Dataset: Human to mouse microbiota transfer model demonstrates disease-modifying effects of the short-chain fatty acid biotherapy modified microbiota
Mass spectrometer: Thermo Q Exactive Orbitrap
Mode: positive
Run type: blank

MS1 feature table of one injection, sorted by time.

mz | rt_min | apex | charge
148.0397 | 9.87 | 1.2e5 | -
340.7190 | 9.87 | 1.2e5 | -
197.1291 | 9.87 | 1.1e5 | -
157.0977 | 9.87 | 1.1e5 | -
142.1115 | 9.87 | 1.0e5 | -
349.7672 | 9.89 | 4.4e5 | -
410.0244 | 9.89 | 1.4e5 | -
366.0353 | 9.89 | 1.2e5 | -
192.1258 | 9.89 | 1.1e5 | -
117.0662 | 9.89 | 1.0e5 | -
166.0972 | 9.89 | 9.9e4 | -
183.0659 | 9.89 | 9.8e4 | -
199.1185 | 9.89 | 9.0e4 | -
243.1574 | 9.89 | 9.0e4 | -
174.1607 | 9.89 | 8.7e4 | -
198.0963 | 9.90 | 2.1e5 | -
173.1290 | 9.90 | 1.2e5 | -
125.1076 | 9.90 | 1.1e5 | -
125.0712 | 9.90 | 1.1e5 | -
116.1073 | 9.90 | 9.6e4 | -
203.1074 | 9.90 | 8.6e4 | -
906.7768 | 9.90 | 8.5e4 | -
220.0781 | 9.92 | 2.9e5 | -
111.0813 | 9.92 | 2.8e5 | -
260.0704 | 9.92 | 2.7e5 | -
176.1300 | 9.92 | 2.4e5 | -
128.1016 | 9.92 | 1.9e5 | -
106.0865 | 9.92 | 1.1e5 | -
326.0424 | 9.93 | 1.6e5 | -
140.0798 | 9.93 | 1.2e5 | -
167.0915 | 9.93 | 9.6e4 | -
272.1128 | 9.93 | 9.5e4 | -
199.2176 | 9.95 | 2.6e5 | -
210.1972 | 9.95 | 1.8e5 | -
158.0905 | 9.95 | 1.3e5 | -
124.0859 | 9.95 | 1.1e5 | -
679.4513 | 9.95 | 1.1e5 | -
118.0658 | 9.95 | 1.0e5 | -
260.1497 | 9.95 | 1.0e5 | -
290.2087 | 9.95 | 9.5e4 | -
332.2571 | 9.95 | 9.4e4 | -
277.7315 | 9.95 | 9.2e4 | -
171.1243 | 9.95 | 9.0e4 | -
105.0742 | 9.95 | 8.6e4 | -
236.1897 | 9.95 | 8.5e4 | -
252.1088 | 9.97 | 1.1e5 | -
248.1137 | 9.97 | 1.0e5 | -
176.0928 | 9.98 | 1.3e5 | -
150.0767 | 9.98 | 1.0e5 | -
233.9157 | 9.98 | 1.0e5 | -
144.9767 | 9.98 | 9.6e4 | -
340.3284 | 9.98 | 9.6e4 | -
194.1042 | 9.98 | 8.7e4 | -
185.0426 | 10.00 | 2.8e5 | -
302.5656 | 10.00 | 8.8e4 | -
189.0741 | 10.01 | 1.9e5 | -
226.9372 | 10.01 | 1.1e5 | -
682.5219 | 10.01 | 8.9e4 | -
256.1772 | 10.03 | 9.9e4 | -
698.7927 | 10.04 | 9.9e4 | -
150.0554 | 10.04 | 9.6e4 | -
265.2394 | 10.04 | 9.6e4 | -
179.1073 | 10.06 | 9.6e4 | -
453.4099 | 10.07 | 1.2e5 | -
221.1203 | 10.09 | 3.9e5 | -
166.0895 | 10.09 | 3.7e5 | -
340.2047 | 10.09 | 1.4e5 | -
242.1869 | 10.09 | 9.9e4 | -
766.8067 | 10.09 | 9.8e4 | -
183.1024 | 10.09 | 8.8e4 | -
129.0549 | 10.09 | 8.7e4 | -
240.1335 | 10.12 | 1.5e5 | -
120.1022 | 10.12 | 1.0e5 | -
495.2948 | 10.14 | 1.3e5 | -
452.3580 | 10.14 | 1.1e5 | -
122.5474 | 10.14 | 1.1e5 | -
187.1083 | 10.14 | 1.0e5 | -
200.1149 | 10.15 | 3.3e5 | -
200.2016 | 10.15 | 2.7e5 | -
166.0505 | 10.15 | 2.7e5 | -
340.3279 | 10.15 | 1.7e5 | -
177.0906 | 10.15 | 1.6e5 | -
128.9435 | 10.15 | 1.3e5 | -
157.1704 | 10.15 | 1.1e5 | -
304.2486 | 10.15 | 1.1e5 | -
250.1896 | 10.15 | 9.0e4 | -
319.8961 | 10.15 | 8.9e4 | -
336.1416 | 10.15 | 8.8e4 | -
130.0502 | 10.17 | 3.9e5 | -
811.8022 | 10.17 | 1.2e5 | -
432.1856 | 10.17 | 1.2e5 | -
640.8335 | 10.17 | 9.1e4 | -
146.0511 | 10.18 | 2.6e5 | -
212.0559 | 10.18 | 1.8e5 | -
1030.7784 | 10.18 | 1.2e5 | -
579.8663 | 10.18 | 1.2e5 | -
614.8114 | 10.18 | 1.1e5 | -
413.8612 | 10.18 | 1.1e5 | -
212.0140 | 10.18 | 8.9e4 | -
212.0620 | 10.20 | 2.8e5 | -
